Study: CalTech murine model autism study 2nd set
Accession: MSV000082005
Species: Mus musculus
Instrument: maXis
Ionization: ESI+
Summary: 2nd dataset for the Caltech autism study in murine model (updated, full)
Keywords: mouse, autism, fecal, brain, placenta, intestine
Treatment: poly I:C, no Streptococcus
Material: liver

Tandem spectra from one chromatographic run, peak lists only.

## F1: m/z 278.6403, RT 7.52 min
Product m/z & RA \\
107.088 & 1000 \\
245.072 & 1000 \\
240.090 & 981 \\
136.936 & 741 \\
88.080 & 648 \\
181.027 & 648 \\
233.233 & 648 \\
175.038 & 593 \\
231.081 & 574 \\
260.035 & 574 \\

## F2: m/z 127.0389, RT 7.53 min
Product m/z & RA \\
127.040 & 1000 \\
84.958 & 163 \\
102.972 & 95 \\
113.026 & 56 \\
116.017 & 49 \\
118.968 & 41 \\
117.951 & 39 \\

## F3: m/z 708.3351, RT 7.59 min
Product m/z & RA \\
361.274 & 1000 \\
214.073 & 188 \\
362.276 & 185 \\
624.282 & 158 \\
708.336 & 158 \\
166.051 & 154 \\
616.243 & 153 \\
691.327 & 149 \\
690.336 & 141 \\
203.180 & 129 \\

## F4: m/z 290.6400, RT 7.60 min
Product m/z & RA \\
124.999 & 1000 \\
184.073 & 985 \\
104.106 & 879 \\
172.949 & 697 \\
86.095 & 651 \\
131.009 & 515 \\
254.163 & 515 \\
136.931 & 485 \\
215.023 & 485 \\
201.913 & 470 \\

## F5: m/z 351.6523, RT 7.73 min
Product m/z & RA \\
351.653 & 1000 \\
239.997 & 598 \\
136.932 & 571 \\
190.965 & 519 \\
188.092 & 492 \\
154.942 & 487 \\
95.083 & 466 \\
228.976 & 418 \\
206.100 & 349 \\
342.651 & 349 \\

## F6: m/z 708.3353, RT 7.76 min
Product m/z & RA \\
166.051 & 1000 \\
708.337 & 534 \\
214.072 & 490 \\
196.059 & 392 \\
624.291 & 377 \\
690.329 & 376 \\
654.308 & 360 \\
505.237 & 296 \\
361.275 & 260 \\
625.297 & 231 \\

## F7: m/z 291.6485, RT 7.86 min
Product m/z & RA \\
184.073 & 1000 \\
240.100 & 888 \\
124.999 & 300 \\
216.977 & 291 \\
118.919 & 256 \\
136.932 & 230 \\
241.101 & 166 \\
180.953 & 162 \\
86.095 & 158 \\
198.966 & 144 \\

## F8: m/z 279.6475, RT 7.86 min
Product m/z & RA \\
240.099 & 1000 \\
184.074 & 638 \\
104.105 & 476 \\
118.925 & 400 \\
167.048 & 390 \\
240.065 & 371 \\
241.100 & 362 \\
95.085 & 286 \\
198.970 & 286 \\
253.005 & 286 \\

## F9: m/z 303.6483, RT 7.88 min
Product m/z & RA \\
240.101 & 1000 \\
184.074 & 771 \\
198.966 & 313 \\
125.001 & 306 \\
104.107 & 285 \\
136.932 & 251 \\
180.960 & 146 \\
149.012 & 133 \\
162.947 & 133 \\
216.984 & 112 \\

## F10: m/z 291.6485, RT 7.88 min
Product m/z & RA \\
184.074 & 1000 \\
240.104 & 261 \\
88.038 & 205 \\
253.109 & 187 \\
216.982 & 179 \\
181.025 & 159 \\
104.110 & 151 \\
124.998 & 146 \\
240.063 & 110 \\
190.951 & 97 \\

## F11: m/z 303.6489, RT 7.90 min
Product m/z & RA \\
184.073 & 1000 \\
240.100 & 923 \\
124.999 & 431 \\
185.079 & 234 \\
227.062 & 225 \\
228.978 & 225 \\
88.036 & 215 \\
181.053 & 201 \\
79.056 & 191 \\
79.045 & 187 \\

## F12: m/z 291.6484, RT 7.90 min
Product m/z & RA \\
86.095 & 1000 \\
184.071 & 972 \\
181.022 & 729 \\
145.100 & 671 \\
190.931 & 614 \\
228.988 & 614 \\
221.124 & 600 \\
255.124 & 600 \\
193.035 & 586 \\
158.044 & 514 \\

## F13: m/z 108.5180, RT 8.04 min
Product m/z & RA \\
87.003 & 1000 \\
99.017 & 222 \\
105.015 & 222 \\
106.018 & 175 \\
96.009 & 158 \\
77.006 & 140 \\

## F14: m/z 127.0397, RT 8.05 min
Product m/z & RA \\
127.040 & 1000 \\
115.029 & 122 \\
116.038 & 105 \\
124.028 & 93 \\
113.030 & 80 \\
92.947 & 47 \\

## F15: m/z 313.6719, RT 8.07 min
Product m/z & RA \\
313.673 & 1000 \\
240.097 & 430 \\
184.074 & 417 \\
167.025 & 146 \\
86.097 & 138 \\
174.988 & 121 \\
149.058 & 113 \\
119.060 & 104 \\
139.031 & 102 \\
181.024 & 96 \\

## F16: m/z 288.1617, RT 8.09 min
Product m/z & RA \\
240.103 & 1000 \\
277.165 & 453 \\
88.039 & 342 \\
136.932 & 342 \\
184.075 & 311 \\
277.121 & 311 \\
214.995 & 205 \\
154.942 & 195 \\
267.811 & 184 \\
211.143 & 174 \\

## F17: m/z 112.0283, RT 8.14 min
Product m/z & RA \\
112.026 & 1000 \\
88.004 & 450 \\
97.011 & 327 \\
93.020 & 280 \\
89.002 & 194 \\
107.009 & 180 \\
98.005 & 161 \\
106.017 & 156 \\
109.019 & 118 \\
90.018 & 109 \\

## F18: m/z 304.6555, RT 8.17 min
Product m/z & RA \\
104.110 & 1000 \\
184.075 & 959 \\
216.984 & 500 \\
180.957 & 487 \\
128.849 & 459 \\
233.916 & 459 \\
242.112 & 446 \\
275.129 & 446 \\
177.025 & 419 \\
157.089 & 365 \\

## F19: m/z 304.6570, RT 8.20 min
Product m/z & RA \\
295.144 & 1000 \\
184.069 & 869 \\
214.994 & 848 \\
196.113 & 717 \\
162.942 & 674 \\
270.004 & 652 \\
228.979 & 630 \\
240.097 & 630 \\
273.127 & 587 \\
121.962 & 565 \\

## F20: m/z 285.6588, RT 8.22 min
Product m/z & RA \\
184.073 & 1000 \\
277.156 & 899 \\
180.958 & 639 \\
136.929 & 479 \\
228.975 & 444 \\
112.986 & 420 \\
276.865 & 349 \\
198.969 & 320 \\
240.099 & 290 \\
172.950 & 243 \\

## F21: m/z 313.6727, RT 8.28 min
Product m/z & RA \\
313.674 & 1000 \\
286.162 & 398 \\
149.060 & 356 \\
184.071 & 287 \\
131.003 & 185 \\
286.199 & 176 \\
284.148 & 162 \\
267.846 & 153 \\
171.041 & 148 \\
220.832 & 148 \\

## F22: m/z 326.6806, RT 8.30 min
Product m/z & RA \\
240.101 & 1000 \\
326.680 & 932 \\
281.160 & 915 \\
280.707 & 627 \\
86.098 & 559 \\
184.075 & 449 \\
280.863 & 432 \\
281.099 & 415 \\
301.174 & 398 \\
280.093 & 322 \\

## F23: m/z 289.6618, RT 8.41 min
Product m/z & RA \\
240.096 & 1000 \\
256.007 & 657 \\
274.015 & 593 \\
184.073 & 514 \\
139.025 & 350 \\
159.008 & 336 \\
214.937 & 336 \\
181.023 & 286 \\
143.989 & 264 \\
270.017 & 250 \\

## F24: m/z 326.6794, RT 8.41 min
Product m/z & RA \\
290.162 & 1000 \\
326.676 & 343 \\
281.156 & 311 \\
184.075 & 263 \\
149.012 & 131 \\
247.000 & 131 \\
118.923 & 119 \\
271.828 & 119 \\
281.306 & 110 \\
272.158 & 107 \\

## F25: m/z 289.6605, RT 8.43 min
Product m/z & RA \\
240.102 & 1000 \\
256.007 & 556 \\
184.074 & 549 \\
86.096 & 333 \\
288.154 & 316 \\
196.929 & 253 \\
237.993 & 198 \\
214.943 & 194 \\
241.101 & 181 \\
93.072 & 170 \\

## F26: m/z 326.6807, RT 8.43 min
Product m/z & RA \\
290.163 & 1000 \\
184.074 & 966 \\
301.171 & 639 \\
326.682 & 553 \\
240.097 & 350 \\
118.923 & 271 \\
281.160 & 259 \\
210.969 & 252 \\
291.179 & 195 \\
272.160 & 180 \\

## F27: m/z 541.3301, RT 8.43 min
Product m/z & RA \\
541.331 & 1000 \\
485.262 & 786 \\
104.107 & 582 \\
146.981 & 194 \\
486.272 & 169 \\
184.074 & 137 \\
339.289 & 123 \\
504.350 & 58 \\
105.111 & 56 \\
475.211 & 55 \\

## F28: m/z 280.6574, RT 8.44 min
Product m/z & RA \\
184.074 & 1000 \\
240.102 & 341 \\
172.952 & 246 \\
136.930 & 231 \\
130.999 & 157 \\
264.244 & 154 \\
104.106 & 140 \\
167.027 & 131 \\
258.032 & 131 \\
195.962 & 122 \\

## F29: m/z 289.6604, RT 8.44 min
Product m/z & RA \\
240.102 & 1000 \\
109.099 & 708 \\
184.072 & 667 \\
256.004 & 634 \\
274.031 & 569 \\
247.241 & 561 \\
86.095 & 537 \\
135.116 & 415 \\
164.985 & 390 \\
171.013 & 293 \\

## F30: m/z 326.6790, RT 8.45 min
Product m/z & RA \\
290.164 & 1000 \\
184.075 & 345 \\
281.162 & 336 \\
184.060 & 262 \\
258.041 & 162 \\
136.933 & 157 \\
167.045 & 157 \\
310.678 & 140 \\
276.043 & 135 \\
269.908 & 131 \\

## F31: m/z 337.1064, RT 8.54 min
Product m/z & RA \\
337.105 & 1000 \\
335.221 & 290 \\
137.058 & 153 \\
157.027 & 145 \\
305.229 & 145 \\
276.087 & 133 \\
313.954 & 125 \\
246.938 & 121 \\
299.145 & 121 \\
303.231 & 117 \\

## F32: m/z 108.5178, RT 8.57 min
Product m/z & RA \\
88.004 & 1000 \\
96.005 & 1000 \\
106.012 & 1000 \\
105.015 & 972 \\
101.011 & 889 \\
98.016 & 500 \\
98.950 & 472 \\

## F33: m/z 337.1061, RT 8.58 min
Product m/z & RA \\
337.107 & 1000 \\
331.228 & 157 \\
281.877 & 150 \\
267.958 & 146 \\
263.002 & 126 \\
313.160 & 126 \\
277.936 & 118 \\
133.102 & 114 \\
135.120 & 114 \\
190.854 & 102 \\

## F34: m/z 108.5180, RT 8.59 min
Product m/z & RA \\
96.010 & 1000 \\
97.014 & 444 \\
87.001 & 370 \\
90.904 & 333 \\

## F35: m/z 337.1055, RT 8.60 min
Product m/z & RA \\
337.104 & 1000 \\
259.930 & 111 \\
184.991 & 103 \\
293.161 & 93 \\
201.828 & 90 \\
307.982 & 87 \\
173.096 & 77 \\
257.205 & 77 \\
131.004 & 75 \\
269.931 & 75 \\

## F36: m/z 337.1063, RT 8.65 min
Product m/z & RA \\
337.107 & 1000 \\
131.001 & 167 \\
300.982 & 89 \\
281.292 & 76 \\
297.247 & 73 \\
111.121 & 68 \\
240.953 & 68 \\
139.079 & 65 \\
261.009 & 65 \\
278.974 & 65 \\

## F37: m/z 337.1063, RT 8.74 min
Product m/z & RA \\
337.105 & 1000 \\
294.164 & 129 \\
145.102 & 100 \\
109.107 & 76 \\
332.155 & 76 \\
249.903 & 74 \\
137.975 & 67 \\
311.075 & 60 \\
81.069 & 57 \\
149.132 & 57 \\

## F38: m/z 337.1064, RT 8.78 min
Product m/z & RA \\
337.108 & 1000 \\
335.217 & 86 \\
233.950 & 84 \\
174.920 & 79 \\
298.091 & 79 \\
328.824 & 77 \\
293.149 & 69 \\
165.938 & 67 \\
271.898 & 67 \\
272.132 & 67 \\

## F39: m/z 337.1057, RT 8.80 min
Product m/z & RA \\
337.106 & 1000 \\
335.209 & 157 \\
99.114 & 101 \\
316.025 & 92 \\
130.999 & 90 \\
265.945 & 90 \\
263.007 & 87 \\
317.199 & 81 \\
80.023 & 78 \\
161.991 & 78 \\

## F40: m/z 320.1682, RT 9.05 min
Product m/z & RA \\
300.178 & 1000 \\
216.978 & 736 \\
131.006 & 679 \\
301.966 & 679 \\
289.226 & 604 \\
301.074 & 585 \\
308.039 & 566 \\
308.847 & 547 \\
158.966 & 528 \\
174.913 & 528 \\

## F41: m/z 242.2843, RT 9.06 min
Product m/z & RA \\
200.201 & 1000 \\
237.207 & 886 \\
85.102 & 818 \\
111.116 & 682 \\
189.056 & 614 \\
237.877 & 591 \\
158.997 & 523 \\
203.071 & 523 \\
240.727 & 500 \\
157.968 & 455 \\

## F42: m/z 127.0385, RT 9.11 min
Product m/z & RA \\
127.039 & 1000 \\
84.957 & 165 \\
116.969 & 158 \\
116.035 & 123 \\
102.947 & 100 \\
108.048 & 52 \\

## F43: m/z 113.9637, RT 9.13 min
Product m/z & RA \\
113.965 & 1000 \\
90.948 & 127 \\
108.958 & 78 \\

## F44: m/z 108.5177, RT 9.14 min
Product m/z & RA \\
96.010 & 1000 \\
87.003 & 367 \\
77.998 & 316 \\
105.006 & 291 \\
98.015 & 179 \\

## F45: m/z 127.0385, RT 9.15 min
Product m/z & RA \\
127.039 & 1000 \\
117.957 & 130 \\
115.028 & 113 \\
84.958 & 100 \\
101.031 & 80 \\
108.045 & 80 \\
102.959 & 73 \\
115.966 & 73 \\
116.968 & 60 \\
119.970 & 57 \\

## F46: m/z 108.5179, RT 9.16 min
Product m/z & RA \\
87.004 & 1000 \\
98.014 & 571 \\
105.029 & 306 \\
89.002 & 275 \\
80.928 & 224 \\

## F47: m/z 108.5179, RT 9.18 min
Product m/z & RA \\
87.004 & 1000 \\
96.010 & 536 \\
93.023 & 172 \\
98.014 & 159 \\
105.010 & 151 \\
88.022 & 146 \\
88.003 & 142 \\
105.030 & 121 \\

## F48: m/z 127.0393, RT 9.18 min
Product m/z & RA \\
127.039 & 1000 \\
107.029 & 127 \\
84.046 & 107 \\
84.962 & 99 \\
124.036 & 80 \\
88.021 & 72 \\
116.969 & 72 \\
85.940 & 57 \\

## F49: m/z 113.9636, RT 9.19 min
Product m/z & RA \\
113.964 & 1000 \\
105.987 & 177 \\
100.007 & 134 \\
99.002 & 108 \\
101.000 & 104 \\
100.942 & 74 \\
90.945 & 52 \\

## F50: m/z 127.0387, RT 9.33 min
Product m/z & RA \\
127.039 & 1000 \\
84.960 & 259 \\
124.033 & 214 \\
115.967 & 154 \\
104.023 & 149 \\
102.970 & 144 \\
103.948 & 139 \\
93.020 & 104 \\

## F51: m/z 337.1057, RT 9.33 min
Product m/z & RA \\
337.105 & 1000 \\
162.093 & 115 \\
315.956 & 96 \\
135.082 & 87 \\
217.191 & 85 \\
274.941 & 76 \\
193.167 & 74 \\
186.013 & 71 \\
238.014 & 71 \\
174.884 & 68 \\

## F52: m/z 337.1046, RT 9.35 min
Product m/z & RA \\
337.103 & 1000 \\
178.980 & 117 \\
186.988 & 114 \\
262.939 & 110 \\
149.133 & 107 \\
227.100 & 103 \\
296.901 & 100 \\
241.903 & 89 \\
321.086 & 89 \\
168.980 & 85 \\

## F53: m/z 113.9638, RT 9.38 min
Product m/z & RA \\
113.964 & 1000 \\
90.946 & 377 \\
99.002 & 145 \\
109.107 & 145 \\
74.936 & 126 \\
92.942 & 101 \\
78.930 & 87 \\

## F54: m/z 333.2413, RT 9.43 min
Product m/z & RA \\
333.240 & 1000 \\
292.905 & 123 \\
117.072 & 107 \\
152.103 & 107 \\
209.070 & 104 \\
331.186 & 94 \\
272.931 & 88 \\
140.070 & 85 \\
330.868 & 82 \\
135.003 & 79 \\

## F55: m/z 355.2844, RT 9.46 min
Product m/z & RA \\
355.281 & 1000 \\
314.271 & 103 \\
77.004 & 96 \\
304.939 & 85 \\
278.963 & 72 \\
133.972 & 66 \\
191.145 & 61 \\
326.242 & 59 \\
197.227 & 55 \\
353.306 & 53 \\

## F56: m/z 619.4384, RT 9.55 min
Product m/z & RA \\
619.438 & 1000 \\
477.987 & 157 \\
393.968 & 153 \\
184.077 & 130 \\
351.959 & 115 \\
539.989 & 107 \\
204.981 & 101 \\
243.939 & 101 \\
413.975 & 101 \\
265.943 & 86 \\

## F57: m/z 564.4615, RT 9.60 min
Product m/z & RA \\
564.466 & 1000 \\
270.281 & 110 \\
321.211 & 73 \\
561.322 & 36 \\
322.210 & 35 \\
411.792 & 25 \\
271.280 & 24 \\
265.141 & 23 \\
270.248 & 19 \\
175.118 & 19 \\

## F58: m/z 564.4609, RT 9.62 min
Product m/z & RA \\
564.463 & 1000 \\
270.281 & 194 \\
321.205 & 91 \\
282.282 & 70 \\
119.086 & 65 \\
310.314 & 63 \\
128.045 & 53 \\
377.270 & 51 \\
271.292 & 48 \\
341.180 & 42 \\

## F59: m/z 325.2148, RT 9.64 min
Product m/z & RA \\
325.211 & 1000 \\
279.914 & 121 \\
121.094 & 112 \\
202.101 & 98 \\
98.035 & 86 \\
323.285 & 86 \\
133.065 & 83 \\
263.904 & 83 \\
165.165 & 78 \\
292.973 & 75 \\

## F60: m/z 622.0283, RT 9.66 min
Product m/z & RA \\
622.028 & 1000 \\
393.969 & 102 \\
619.435 & 63 \\
413.979 & 36 \\
247.932 & 30 \\
411.976 & 29 \\
289.945 & 27 \\
360.194 & 24 \\
184.076 & 23 \\
245.937 & 23 \\

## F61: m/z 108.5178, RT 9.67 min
Product m/z & RA \\
96.011 & 1000 \\
86.007 & 725 \\
87.005 & 542 \\
97.010 & 517 \\
106.016 & 250 \\
100.024 & 200 \\
74.936 & 167 \\
105.009 & 142 \\

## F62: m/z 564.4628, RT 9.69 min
Product m/z & RA \\
564.463 & 1000 \\
270.281 & 274 \\
321.207 & 84 \\
271.283 & 22 \\
322.211 & 20 \\
546.448 & 19 \\
221.119 & 18 \\
288.293 & 16 \\
175.111 & 14 \\
128.048 & 13 \\

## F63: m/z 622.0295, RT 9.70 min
Product m/z & RA \\
622.031 & 1000 \\
540.008 & 120 \\
558.019 & 62 \\
393.972 & 40 \\
477.990 & 31 \\
183.954 & 30 \\
413.981 & 27 \\
329.959 & 24 \\
331.962 & 24 \\
243.939 & 21 \\

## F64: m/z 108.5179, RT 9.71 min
Product m/z & RA \\
96.009 & 1000 \\
87.005 & 652 \\
107.011 & 466 \\
99.015 & 356 \\
86.957 & 347 \\
98.012 & 263 \\
105.015 & 178 \\

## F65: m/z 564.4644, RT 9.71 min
Product m/z & RA \\
564.464 & 1000 \\
270.279 & 336 \\
321.209 & 91 \\
271.285 & 49 \\
546.448 & 26 \\
322.212 & 25 \\
265.143 & 24 \\
175.114 & 20 \\
128.047 & 17 \\

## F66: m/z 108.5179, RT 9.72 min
Product m/z & RA \\
98.014 & 1000 \\
87.001 & 789 \\
89.005 & 654 \\
105.030 & 654 \\
106.015 & 558 \\
82.994 & 461 \\
90.948 & 385 \\

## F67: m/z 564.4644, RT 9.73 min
Product m/z & RA \\
564.466 & 1000 \\
270.281 & 248 \\
321.205 & 96 \\
271.282 & 56 \\
209.080 & 23 \\
546.451 & 20 \\
547.455 & 14 \\
561.322 & 14 \\
272.284 & 14 \\
322.214 & 13 \\

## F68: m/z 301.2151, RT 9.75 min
Product m/z & RA \\
301.218 & 1000 \\
111.125 & 180 \\
119.055 & 163 \\
280.991 & 146 \\
212.878 & 133 \\
227.146 & 129 \\
165.083 & 120 \\
219.209 & 116 \\
106.089 & 107 \\
153.156 & 107 \\

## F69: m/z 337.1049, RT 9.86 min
Product m/z & RA \\
337.104 & 1000 \\
335.264 & 160 \\
140.965 & 133 \\
294.899 & 116 \\
313.113 & 105 \\
269.022 & 99 \\
167.020 & 97 \\
205.020 & 91 \\
188.922 & 88 \\
239.062 & 88 \\

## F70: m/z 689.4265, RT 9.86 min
Product m/z & RA \\
237.113 & 1000 \\
293.175 & 721 \\
209.115 & 344 \\
615.357 & 264 \\
219.177 & 202 \\
633.359 & 194 \\
153.053 & 181 \\
294.180 & 176 \\
379.250 & 171 \\
672.464 & 168 \\

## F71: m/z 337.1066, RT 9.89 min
Product m/z & RA \\
337.110 & 1000 \\
335.254 & 521 \\
250.953 & 251 \\
211.115 & 161 \\
186.882 & 156 \\
173.005 & 152 \\
268.882 & 152 \\
284.193 & 147 \\
322.256 & 142 \\
335.211 & 142 \\

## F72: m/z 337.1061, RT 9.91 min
Product m/z & RA \\
337.103 & 1000 \\
335.256 & 406 \\
299.092 & 145 \\
151.070 & 134 \\
97.101 & 130 \\
335.183 & 127 \\
203.897 & 116 \\
251.033 & 112 \\
309.858 & 112 \\
109.021 & 109 \\

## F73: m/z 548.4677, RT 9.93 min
Product m/z & RA \\
548.467 & 1000 \\
219.176 & 583 \\
270.280 & 377 \\
329.206 & 93 \\
311.189 & 74 \\
220.178 & 71 \\
271.287 & 68 \\
545.352 & 47 \\
203.141 & 31 \\
306.227 & 24 \\

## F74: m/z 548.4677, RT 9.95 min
Product m/z & RA \\
548.471 & 1000 \\
219.176 & 404 \\
270.279 & 378 \\
329.202 & 99 \\
311.189 & 76 \\
220.178 & 38 \\
271.284 & 37 \\
288.293 & 33 \\
467.657 & 25 \\
183.105 & 24 \\

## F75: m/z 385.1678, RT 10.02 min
Product m/z & RA \\
383.169 & 1000 \\
189.008 & 660 \\
140.985 & 611 \\
385.163 & 603 \\
167.004 & 459 \\
229.050 & 451 \\
191.004 & 328 \\
277.070 & 320 \\
215.023 & 299 \\
316.098 & 291 \\

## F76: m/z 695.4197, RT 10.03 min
Product m/z & RA \\
695.414 & 1000 \\
367.195 & 364 \\
368.201 & 98 \\
612.333 & 34 \\
641.329 & 34 \\
693.407 & 26 \\
385.203 & 24 \\
613.327 & 20 \\
369.201 & 16 \\
219.177 & 15 \\

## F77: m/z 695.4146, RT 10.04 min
Product m/z & RA \\
695.413 & 1000 \\
367.196 & 491 \\
368.196 & 72 \\
641.332 & 55 \\
369.209 & 42 \\
219.176 & 26 \\
612.318 & 23 \\

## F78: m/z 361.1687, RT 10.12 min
Product m/z & RA \\
361.168 & 1000 \\
359.156 & 457 \\
191.001 & 324 \\
154.999 & 291 \\
140.988 & 264 \\
149.023 & 253 \\
223.024 & 241 \\
201.008 & 238 \\
249.043 & 238 \\
176.994 & 219 \\

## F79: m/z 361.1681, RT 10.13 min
Product m/z & RA \\
361.166 & 1000 \\
359.169 & 751 \\
185.010 & 304 \\
229.034 & 200 \\
189.001 & 191 \\
211.004 & 187 \\
241.040 & 177 \\
243.050 & 171 \\
209.015 & 167 \\
263.053 & 158 \\

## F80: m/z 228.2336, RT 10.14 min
Product m/z & RA \\
228.232 & 1000 \\
180.991 & 81 \\
85.102 & 68 \\
193.124 & 65 \\
217.084 & 65 \\
210.218 & 61 \\
211.915 & 59 \\
116.971 & 54 \\
187.041 & 47 \\
149.132 & 45 \\

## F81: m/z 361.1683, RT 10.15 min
Product m/z & RA \\
361.171 & 1000 \\
359.165 & 731 \\
229.039 & 419 \\
140.986 & 239 \\
203.019 & 229 \\
213.038 & 223 \\
201.002 & 217 \\
185.010 & 180 \\
169.015 & 168 \\
225.025 & 168 \\

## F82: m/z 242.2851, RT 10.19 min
Product m/z & RA \\
242.288 & 1000 \\
220.884 & 204 \\
160.010 & 125 \\
203.886 & 93 \\
226.941 & 90 \\
211.904 & 83 \\
217.930 & 80 \\
192.845 & 52 \\
206.862 & 48 \\

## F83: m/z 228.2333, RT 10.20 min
Product m/z & RA \\
228.235 & 1000 \\
83.084 & 74 \\
161.145 & 74 \\
97.100 & 60 \\
163.963 & 58 \\
187.954 & 46 \\
188.101 & 37 \\
211.921 & 37 \\
143.912 & 32 \\

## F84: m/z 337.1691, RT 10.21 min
Product m/z & RA \\
337.169 & 1000 \\
335.168 & 235 \\
140.986 & 184 \\
174.991 & 168 \\
189.008 & 164 \\
167.039 & 129 \\
199.007 & 120 \\
199.026 & 118 \\
203.025 & 97 \\
143.002 & 96 \\

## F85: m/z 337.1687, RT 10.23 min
Product m/z & RA \\
337.168 & 1000 \\
189.006 & 400 \\
185.012 & 126 \\
199.001 & 113 \\
335.162 & 113 \\
169.021 & 109 \\
140.985 & 108 \\
168.976 & 86 \\
225.046 & 86 \\
173.028 & 81 \\

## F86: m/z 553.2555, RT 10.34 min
Product m/z & RA \\
553.258 & 1000 \\
419.188 & 51 \\
537.007 & 34 \\
528.003 & 34 \\
119.087 & 28 \\
133.063 & 28 \\
416.316 & 27 \\
173.080 & 24 \\
447.775 & 24 \\
184.079 & 24 \\

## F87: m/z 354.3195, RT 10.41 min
Product m/z & RA \\
331.301 & 1000 \\
131.088 & 268 \\
99.061 & 188 \\
331.149 & 128 \\
125.135 & 116 \\
313.878 & 108 \\
315.277 & 96 \\
332.311 & 88 \\
349.315 & 88 \\
77.007 & 84 \\

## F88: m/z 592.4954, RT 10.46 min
Product m/z & RA \\
592.493 & 1000 \\
298.313 & 399 \\
321.204 & 86 \\
299.321 & 72 \\
117.090 & 50 \\
291.216 & 36 \\
175.135 & 29 \\
574.490 & 27 \\
267.193 & 23 \\
215.140 & 22 \\

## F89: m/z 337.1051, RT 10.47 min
Product m/z & RA \\
337.101 & 1000 \\
175.032 & 111 \\
248.142 & 104 \\
297.319 & 98 \\
286.124 & 84 \\
319.281 & 81 \\
275.170 & 74 \\
80.949 & 67 \\
324.030 & 67 \\
256.090 & 64 \\

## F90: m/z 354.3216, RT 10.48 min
Product m/z & RA \\
354.322 & 1000 \\
331.302 & 824 \\
313.291 & 523 \\
332.305 & 227 \\
77.008 & 185 \\
99.063 & 157 \\
182.986 & 148 \\
332.828 & 144 \\
95.012 & 120 \\
331.371 & 120 \\

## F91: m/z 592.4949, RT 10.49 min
Product m/z & RA \\
592.495 & 1000 \\
298.312 & 308 \\
321.209 & 83 \\
117.093 & 77 \\
175.134 & 71 \\
299.312 & 53 \\
175.109 & 31 \\
88.076 & 28 \\
265.146 & 28 \\
322.218 & 24 \\

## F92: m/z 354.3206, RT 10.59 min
Product m/z & RA \\
331.304 & 1000 \\
313.299 & 289 \\
349.312 & 194 \\
246.234 & 162 \\
322.253 & 146 \\
117.078 & 134 \\
153.085 & 130 \\
131.088 & 119 \\
269.250 & 119 \\
95.017 & 115 \\

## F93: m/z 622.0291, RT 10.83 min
Product m/z & RA \\
622.029 & 1000 \\
540.002 & 107 \\
331.952 & 51 \\
117.089 & 49 \\
393.971 & 36 \\
619.438 & 35 \\
175.132 & 34 \\
265.942 & 32 \\
245.941 & 31 \\
283.956 & 27 \\

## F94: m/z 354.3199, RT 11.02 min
Product m/z & RA \\
331.305 & 1000 \\
354.323 & 981 \\
117.075 & 260 \\
332.306 & 219 \\
295.275 & 170 \\
125.137 & 140 \\
77.005 & 136 \\
313.292 & 128 \\
351.322 & 113 \\
90.979 & 109 \\

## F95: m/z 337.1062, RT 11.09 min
Product m/z & RA \\
337.105 & 1000 \\
335.224 & 153 \\
169.014 & 102 \\
132.990 & 76 \\
294.900 & 70 \\
111.116 & 67 \\
241.166 & 67 \\
242.846 & 57 \\
289.844 & 57 \\
301.811 & 57 \\

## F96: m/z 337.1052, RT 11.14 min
Product m/z & RA \\
337.104 & 1000 \\
149.022 & 106 \\
177.164 & 103 \\
296.352 & 100 \\
230.871 & 80 \\
296.297 & 77 \\
196.865 & 74 \\
294.336 & 68 \\
164.924 & 61 \\
270.273 & 61 \\

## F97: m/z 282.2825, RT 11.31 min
Product m/z & RA \\
282.279 & 1000 \\
261.894 & 199 \\
250.153 & 134 \\
249.157 & 120 \\
143.100 & 109 \\
153.127 & 105 \\
165.127 & 98 \\
174.991 & 98 \\
242.837 & 94 \\
213.189 & 91 \\

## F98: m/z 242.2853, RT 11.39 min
Product m/z & RA \\
242.287 & 1000 \\
85.101 & 86 \\
209.079 & 70 \\
156.065 & 46 \\
189.050 & 38 \\
213.015 & 38 \\

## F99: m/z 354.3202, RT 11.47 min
Product m/z & RA \\
331.305 & 1000 \\
354.318 & 934 \\
349.313 & 278 \\
344.403 & 163 \\
131.090 & 145 \\
80.948 & 141 \\
119.979 & 141 \\
313.286 & 137 \\
147.086 & 110 \\
223.052 & 106 \\

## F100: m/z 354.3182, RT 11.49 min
Product m/z & RA \\
331.307 & 1000 \\
354.317 & 627 \\
313.297 & 274 \\
95.016 & 218 \\
131.088 & 206 \\
315.084 & 175 \\
332.304 & 147 \\
75.025 & 131 \\
349.310 & 131 \\
267.090 & 123 \\
